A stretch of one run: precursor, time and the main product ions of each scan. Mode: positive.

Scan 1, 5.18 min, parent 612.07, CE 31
593.26;1000 355.14;325 565.17;296 356.07;246 566.21;196 599.64;187
595.52;186 594.89;172 592.47;169 431.43;166 594.28;163 574.70;137
221.20;136 580.31;134 579.34;126 575.37;124 310.48;123 590.86;116
578.54;109 357.09;103 358.42;96 335.52;96

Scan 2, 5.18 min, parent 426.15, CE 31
373.17;1000 355.30;205 390.81;143 389.93;11

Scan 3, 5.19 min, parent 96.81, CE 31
55.21;1000 79.15;402 69.13;285 78.24;47

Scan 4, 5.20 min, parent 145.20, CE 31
85.09;1000 127.05;566 86.11;73 103.09;53 99.10;44 98.10;18

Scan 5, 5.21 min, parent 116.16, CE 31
70.11;1000 84.09;32 115.99;18 88.18;12

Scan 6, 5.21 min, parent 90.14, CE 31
72.10;1000 61.93;654 60.88;83 73.15;60 56.75;14

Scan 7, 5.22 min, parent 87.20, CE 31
55.11;1000 69.19;659 57.18;92 87.17;27

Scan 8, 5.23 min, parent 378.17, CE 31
360.95;1000 288.92;384 145.07;286 360.31;116 216.99;109 216.22;82
144.29;33 215.56;14

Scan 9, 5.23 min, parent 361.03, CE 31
343.13;1000 361.29;816 269.37;312 328.81;288 220.13;255 314.90;250
316.87;250 333.52;227 338.64;227 217.27;223 344.21;207 316.12;207
330.95;206 332.03;200 305.27;196 272.65;195 287.45;184 332.87;182
289.03;182 301.14;170 300.10;165 198.10;162

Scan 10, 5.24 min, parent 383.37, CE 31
383.50;1000 365.07;806 311.35;250 291.92;233 292.96;208 364.14;189
228.02;149 355.32;130 373.90;126 144.82;124 294.23;106 350.87;105
363.04;92 374.98;87 286.38;78 312.16;76 261.20;76 315.08;73
233.08;68 298.25;64 327.37;57 227.35;56

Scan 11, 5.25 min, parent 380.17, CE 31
362.02;1000 361.41;265 289.94;241 144.93;131 217.57;105 288.92;89
146.04;78 363.00;63 216.55;60 215.82;15 290.95;13

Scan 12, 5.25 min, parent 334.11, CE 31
299.22;1000 317.11;545 315.21;377 316.25;345 287.11;282 305.15;220
301.19;198 303.19;153 277.16;140 289.04;139 209.10;125 334.44;119
298.57;114 291.09;106 302.05;99 258.92;93 307.19;80 249.11;75
304.16;71 272.94;68 312.10;68 194.72;67

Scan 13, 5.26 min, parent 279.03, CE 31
204.84;1000 149.04;245 219.18;11

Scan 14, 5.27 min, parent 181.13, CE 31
134.13;1000 133.14;590 135.12;235 163.07;146 149.04;93 116.05;92
132.31;50 161.99;43 161.06;24 136.15;20 152.12;15 138.24;13
164.10;13

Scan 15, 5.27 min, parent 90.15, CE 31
72.04;1000 61.56;360 62.18;280 90.14;40 73.03;27 58.18;27
57.13;12

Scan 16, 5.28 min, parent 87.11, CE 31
55.09;1000 69.08;866 57.18;85 87.17;30

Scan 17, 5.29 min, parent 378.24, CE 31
360.98;1000 289.11;311 145.04;236 360.34;196 216.81;183 288.49;77
144.44;53 215.71;31

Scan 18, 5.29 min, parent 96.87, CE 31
55.16;1000 69.13;422 97.17;91 78.98;91

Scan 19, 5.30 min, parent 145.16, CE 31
85.12;1000 127.03;531 86.16;70 103.19;49 99.10;34 98.16;27
101.06;13 113.12;11

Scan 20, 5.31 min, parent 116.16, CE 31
70.09;1000 84.15;36 116.17;14 71.13;12

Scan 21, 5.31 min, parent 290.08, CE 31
272.96;1000 271.18;104 256.97;68 261.03;30 245.04;23 258.09;20
243.05;20 247.08;20 229.03;18 273.93;18 214.99;16 213.21;16
255.22;16 259.09;15 246.16;15 233.15;15 262.17;15 274.95;14
226.53;12 189.12;11 177.14;11 221.05;11

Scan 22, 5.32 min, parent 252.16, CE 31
223.01;1000 234.34;138 233.12;137 224.09;116 225.08;78 208.99;55
205.07;52 177.10;47 207.10;45 191.10;35 219.98;33 206.11;31
219.06;28 180.05;24 193.15;24 195.07;23 157.20;23 178.02;22
163.14;22 90.20;15 221.24;13 215.00;13

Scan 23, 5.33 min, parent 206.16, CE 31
191.18;1000 187.15;27 174.09;18 188.14;10

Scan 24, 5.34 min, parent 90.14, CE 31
72.06;1000 62.06;560 61.30;202 73.13;87 60.37;50 90.15;43
55.25;20 57.58;15 58.27;13

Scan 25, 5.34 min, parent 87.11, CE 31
55.11;1000 69.16;664 57.17;103 87.19;23 59.12;13

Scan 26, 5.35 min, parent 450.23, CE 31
432.93;1000 289.17;291 145.16;181 216.74;128 288.55;97 360.85;81
215.80;33 144.44;32 337.23;21

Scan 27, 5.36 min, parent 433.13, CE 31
415.35;1000 400.22;733 372.99;595 401.10;552 414.16;534 372.32;445
433.14;421 404.43;360 402.31;357 416.34;334 418.92;305 387.12;226
362.05;216 345.71;168 323.40;161 357.00;158 378.31;150 390.69;149
355.94;144 344.12;139 145.19;137 403.22;133

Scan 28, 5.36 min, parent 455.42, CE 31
437.11;1000 455.45;856 436.32;346 383.50;118 218.47;117 290.56;110
304.69;94 438.46;92 394.13;87 247.32;60 219.98;54 425.23;53
342.97;52 144.99;52 221.14;49 295.89;45 238.32;43 426.10;43
291.89;34 364.86;34 289.57;23 292.51;21

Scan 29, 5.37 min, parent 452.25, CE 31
434.09;1000 433.48;362 290.01;211 289.15;200 144.99;117 216.75;89
361.86;85 146.07;57 217.79;55 435.01;41 288.27;21 360.67;20
311.32;11 290.93;10

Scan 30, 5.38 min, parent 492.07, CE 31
474.24;1000 459.06;538 427.05;313 475.15;223 472.83;217 432.27;194
461.06;181 459.96;160 477.22;160 433.11;154 431.31;152 482.12;139
445.21;129 483.11;126 470.73;120 473.48;119 447.25;111 454.87;88
414.76;83 418.78;79 381.24;77 439.28;76

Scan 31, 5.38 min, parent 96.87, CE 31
55.24;1000 69.19;837 79.12;420

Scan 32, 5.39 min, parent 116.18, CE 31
70.09;1000 84.07;30 116.12;21 71.14;13 87.91;12

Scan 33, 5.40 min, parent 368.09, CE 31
335.17;1000 349.22;966 320.99;392 350.15;382 336.93;307 339.10;248
336.18;235 311.30;213 307.18;198 295.29;163 323.05;154 312.25;151
298.99;151 255.16;127 368.46;127 308.33;125 353.24;118 293.35;116
325.09;112 322.09;109 242.17;96 338.15;94

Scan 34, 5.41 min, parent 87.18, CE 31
55.10;1000 69.10;713 57.18;102 87.26;24 59.18;11

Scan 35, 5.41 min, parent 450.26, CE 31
432.93;1000 289.06;297 145.07;194 216.79;117 361.08;69 288.29;45
215.91;32 360.32;29 144.30;24 386.73;12

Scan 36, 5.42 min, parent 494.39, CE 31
476.38;1000 184.07;375 475.73;222 439.30;42 482.14;40 430.65;40
461.40;35 477.43;35 419.48;20 433.16;18 482.85;18 447.09;14
463.19;14 251.68;12 431.29;12 420.31;12 371.12;11 391.72;10

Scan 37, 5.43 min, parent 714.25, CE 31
529.05;1000 584.90;612 473.08;474 528.27;151 584.13;68 681.32;62
696.33;40 682.53;23 695.52;18 697.61;18 653.98;17 652.74;16
678.29;13 615.57;13 667.26;11 694.59;11 712.65;11 669.47;10
628.91;10 617.35;10

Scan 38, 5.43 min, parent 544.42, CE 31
526.37;1000 184.15;270 527.27;60

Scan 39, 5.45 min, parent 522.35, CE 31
504.93;1000 288.87;445 503.42;149 361.01;105 216.83;105 433.02;72
184.11;29 216.09;24 461.31;23 360.06;22 391.21;21 177.00;15
431.79;15 215.41;12 145.00;11 194.72;11

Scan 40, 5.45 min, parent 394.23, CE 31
377.43;1000 285.22;931 267.25;590 376.82;139 257.22;112 201.26;102
359.35;92 185.20;67 189.10;51 197.13;46 175.13;43 149.14;42
187.19;37 243.15;34 171.15;30 159.17;29 223.15;27 135.21;27
211.18;27 295.01;26 183.13;26 203.27;24

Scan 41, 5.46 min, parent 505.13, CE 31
473.36;1000 487.45;791 472.39;375 477.17;366 475.07;361 331.07;334
486.48;332 444.90;331 430.43;308 476.16;305 371.07;291 461.23;291
488.29;290 451.25;240 420.40;228 389.01;227 222.86;204 270.99;203
408.15;181 242.21;173 273.03;165 370.06;164

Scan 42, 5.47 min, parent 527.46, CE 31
509.03;1000 509.96;719 493.08;608 481.71;588 327.20;251 527.33;230
495.28;157 290.92;110 453.33;97 433.14;96 485.52;89 363.63;52
289.57;46

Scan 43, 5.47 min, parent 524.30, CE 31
506.05;1000 289.94;272 505.43;242 289.00;191 433.97;101 361.85;99
507.09;95 360.84;60 216.81;56 217.70;47 288.34;44 432.96;33
216.15;26 291.02;17 363.10;10

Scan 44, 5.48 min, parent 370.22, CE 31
353.16;1000 261.21;411 335.36;162 243.21;108 163.24;14 263.28;11
337.29;10

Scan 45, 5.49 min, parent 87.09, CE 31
55.10;1000 69.09;516 57.17;95 59.11;28 87.08;12

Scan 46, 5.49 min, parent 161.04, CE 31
128.99;1000 143.06;68 118.16;29 133.11;24 114.15;23 141.98;22
144.20;20 117.14;18 132.17;14 119.06;12 87.15;10

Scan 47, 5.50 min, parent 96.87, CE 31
69.16;1000 79.08;309 68.09;239 55.25;60 83.08;45

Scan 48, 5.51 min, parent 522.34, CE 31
184.17;1000 505.04;793 504.36;780 289.11;343 216.71;109 288.45;104
360.99;100 433.01;80 360.23;39 215.76;25 489.07;23 432.07;20
145.07;14

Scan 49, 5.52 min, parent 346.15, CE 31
329.06;1000 311.24;233 313.01;51 285.12;24 327.16;14 315.13;12

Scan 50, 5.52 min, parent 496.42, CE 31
478.41;1000 184.06;363 479.40;46

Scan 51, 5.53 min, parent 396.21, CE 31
379.27;1000 287.23;458 153.03;180 269.32;174 377.27;150 378.48;147
363.13;116 361.28;102 265.00;89 134.13;79 324.29;72 321.10;53
365.12;52 364.18;48 203.11;45 323.30;42 351.08;35 309.39;34
319.19;32 277.04;32 367.16;30 259.28;29

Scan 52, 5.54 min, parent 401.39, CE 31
393.01;1000 383.24;880 384.05;803 339.38;300 230.27;226 281.44;224
368.20;216 369.22;195 327.07;194 351.64;185 382.49;150 340.00;146
356.18;143 377.47;127 393.62;117 309.41;114 370.21;111 340.97;102
289.35;102 257.29;100 269.93;97 282.16;80

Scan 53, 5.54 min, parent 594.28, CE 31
577.07;1000 288.99;643 432.85;247 360.94;207 216.91;129 576.39;125
505.10;122 288.26;84 360.31;47 215.95;42 504.07;39 431.98;20
359.51;17

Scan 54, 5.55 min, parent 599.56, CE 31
580.99;1000 599.47;974 527.50;276 356.28;253 436.70;169 308.72;133
229.58;122 290.64;121 557.41;111 462.22;106 364.84;88 434.95;87
448.24;84 506.82;84 283.29;83 548.80;80 326.21;76 581.87;76
215.34;65 354.07;56 216.20;53 520.52;51

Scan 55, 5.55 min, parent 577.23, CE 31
520.28;1000 545.29;913 544.33;882 546.47;682 516.25;596 558.71;549
521.33;543 558.11;528 577.58;471 474.20;401 517.04;392 504.14;336
312.10;294 416.96;287 425.20;285 461.50;264 449.15;257 421.53;252
451.20;241 568.47;241 531.45;227 530.34;214

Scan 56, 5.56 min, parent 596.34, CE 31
578.03;1000 577.19;336 289.00;334 289.96;221 433.96;133 360.91;117
361.91;109 217.04;73 504.77;66 433.25;63 506.16;62 432.61;60
505.50;53 579.12;47 288.34;44 216.23;41 360.04;36 217.88;15
431.51;11

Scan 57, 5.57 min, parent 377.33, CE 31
359.29;1000 345.26;467 360.19;465 341.30;362 344.21;301 329.12;255
346.12;242 358.36;241 232.43;185 163.19;175 302.25;162 227.35;149
288.40;136 263.38;134 365.32;131 257.57;127 331.17;126 361.62;123
207.12;119 135.09;101 208.96;99 313.26;95

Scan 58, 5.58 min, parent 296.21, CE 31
279.22;1000 261.19;108 243.28;77 123.13;25 165.08;24 151.13;24
183.08;22 109.19;22 137.19;21 223.20;20 277.24;19 179.23;15
209.15;15 169.18;15 263.21;14 210.36;12 219.15;11 197.07;10
95.16;10

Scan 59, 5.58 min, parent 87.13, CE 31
55.15;1000 69.09;690 57.20;66 59.11;12

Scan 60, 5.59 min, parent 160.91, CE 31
129.04;1000 128.09;82 143.08;77 142.12;44 118.20;43 144.14;27
133.06;25 117.11;21 114.16;20 115.16;18 119.11;16 132.10;12

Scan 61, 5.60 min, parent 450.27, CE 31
433.01;1000 289.13;324 145.09;207 288.50;141 216.60;131 432.37;115
431.42;86 360.58;67 417.46;65 346.42;53 391.42;48 361.20;40
419.33;37 438.15;31 144.13;28 416.62;25 418.26;22 393.49;21
405.45;19 399.19;18 390.68;16 392.53;16

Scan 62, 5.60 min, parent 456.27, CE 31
439.10;1000

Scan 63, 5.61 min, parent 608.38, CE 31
591.28;1000 590.58;382 559.46;115 589.33;55 577.05;25 574.81;23
575.50;22 311.26;19 551.27;14 562.89;13 519.64;12 572.61;12
558.23;11 463.31;11

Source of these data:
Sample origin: Rattus norvegicus
Mass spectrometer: Thermo Q Exactive Orbitrap
This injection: method: positive mode, reversed phase C18-PFP; material: brain tissue; chromatography: Reversed phase; ACE Excel 2 C18-PFP (100 x 2.1mm, 2um)
Project: Cocaine administration and withdrawal
Accession: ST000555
